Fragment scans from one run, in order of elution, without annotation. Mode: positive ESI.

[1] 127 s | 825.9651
226.9229 = 6
232.9201 = 6
245.8904 = 10
263.9080 = 7
337.9007 = 8
394.0765 = 6
405.0178 = 6
449.8377 = 7
469.9330 = 7
562.1957 = 8
576.0208 = 7
581.7782 = 8
581.9226 = 7
583.9183 = 6
693.9415 = 8
693.9861 = 9
794.1915 = 7
825.9630 = 100

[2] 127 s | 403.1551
98.0953 = 21
136.0689 = 6
172.1218 = 20
175.0195 = 9
175.1148 = 14
183.1488 = 13
207.1094 = 14
213.0110 = 12
233.1266 = 10
244.1308 = 13
248.1517 = 33
250.9520 = 9
265.1266 = 12
272.0887 = 15
299.1974 = 17
303.1464 = 16
401.2065 = 9
403.1582 = 100

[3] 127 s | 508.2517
110.0704 = 97
197.0684 = 34
199.1764 = 67
209.1090 = 54
227.1010 = 55
247.1024 = 54
279.0985 = 28
313.0014 = 45
315.6568 = 37
317.0572 = 29
335.2113 = 42
376.1193 = 29
391.2165 = 100
407.2340 = 51
419.1900 = 42
437.2262 = 43
463.2325 = 36
483.8165 = 29

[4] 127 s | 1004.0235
244.1134 = 9
313.1533 = 7
315.0435 = 11
461.1594 = 11
547.0303 = 8
565.0295 = 15
565.9622 = 9
601.9457 = 8
670.6949 = 7
694.8874 = 7
791.6232 = 12
811.0488 = 13
922.0476 = 11
923.0019 = 8
924.3368 = 10
943.9868 = 100
945.0160 = 16
946.0419 = 8

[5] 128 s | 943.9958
238.9539 = 9
266.1246 = 7
377.9769 = 6
401.2330 = 6
454.1505 = 7
454.8691 = 6
519.9412 = 5
581.1963 = 10
620.2563 = 8
654.3122 = 5
657.1869 = 5
671.0769 = 7
678.9874 = 6
753.1799 = 5
769.9725 = 5
791.0201 = 5
900.1731 = 5
943.9955 = 100

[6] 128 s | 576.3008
126.0533 = 21
183.1483 = 27
217.1157 = 100
235.1176 = 72
248.1131 = 21
249.0935 = 21
252.1331 = 20
266.1240 = 84
267.1202 = 27
294.1161 = 46
296.1556 = 20
297.1687 = 20
314.1721 = 98
363.1773 = 42
473.2459 = 26
500.2373 = 57
573.3061 = 21
576.2975 = 65

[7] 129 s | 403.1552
129.0555 = 10
129.1000 = 10
136.0573 = 16
136.0765 = 13
147.0802 = 11
156.0739 = 17
183.1125 = 11
200.1367 = 15
226.1233 = 11
227.1059 = 16
244.1291 = 25
245.1370 = 13
271.0877 = 11
299.2008 = 14
314.9930 = 10
346.1869 = 10
361.2235 = 9
403.1507 = 100

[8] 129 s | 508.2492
110.0716 = 14
166.0497 = 2
167.0617 = 2
209.1087 = 5
217.1192 = 4
227.1123 = 8
228.0988 = 2
237.0934 = 2
254.1457 = 2
339.2305 = 2
375.2224 = 2
388.8185 = 2
391.2065 = 15
417.2011 = 3
420.1848 = 2
437.2134 = 4
490.2440 = 2
508.2504 = 100

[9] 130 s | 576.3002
110.0737 = 10
120.0505 = 9
155.0936 = 15
183.1506 = 7
187.1077 = 6
195.1111 = 14
217.1158 = 38
218.1257 = 18
220.1258 = 8
235.1151 = 18
266.1273 = 15
314.1710 = 100
315.1752 = 26
363.1797 = 19
364.1717 = 10
473.2418 = 7
477.2577 = 6
576.2992 = 32

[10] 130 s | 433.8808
101.0730 = 34
207.1265 = 33
208.1099 = 44
217.1127 = 100
218.1229 = 22
221.0967 = 23
235.1176 = 46
266.1249 = 37
278.1533 = 24
285.0984 = 67
286.1089 = 25
314.1732 = 31
318.1551 = 27
339.1960 = 21
347.1601 = 28
363.1885 = 38
364.1652 = 21
413.1558 = 31

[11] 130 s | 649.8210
130.0420 = 20
166.0602 = 35
195.0770 = 19
195.1130 = 17
217.1152 = 47
221.1024 = 25
235.1216 = 28
266.1215 = 34
285.1056 = 39
314.1695 = 100
349.1626 = 37
364.1898 = 18
413.1641 = 31
414.1557 = 20
462.2346 = 23
482.2298 = 17
491.2284 = 24
566.2906 = 17

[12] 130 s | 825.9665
238.9495 = 14
245.8844 = 14
254.9232 = 12
263.9025 = 12
266.8863 = 12
268.8707 = 11
287.9008 = 11
314.0862 = 10
319.9104 = 18
321.9322 = 11
487.4579 = 15
581.9410 = 19
583.9210 = 11
601.9964 = 11
693.9803 = 19
695.9417 = 27
751.8491 = 15
825.9680 = 100

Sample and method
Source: Staphylococcus aureus
Mass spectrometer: maXis
Study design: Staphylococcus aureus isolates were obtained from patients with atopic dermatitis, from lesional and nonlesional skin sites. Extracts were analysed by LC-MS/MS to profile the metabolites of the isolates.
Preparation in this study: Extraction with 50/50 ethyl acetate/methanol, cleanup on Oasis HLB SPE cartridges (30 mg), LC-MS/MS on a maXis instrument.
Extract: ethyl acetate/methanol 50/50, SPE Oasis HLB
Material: bacterial isolate extract
Clinical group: atopic dermatitis
Title: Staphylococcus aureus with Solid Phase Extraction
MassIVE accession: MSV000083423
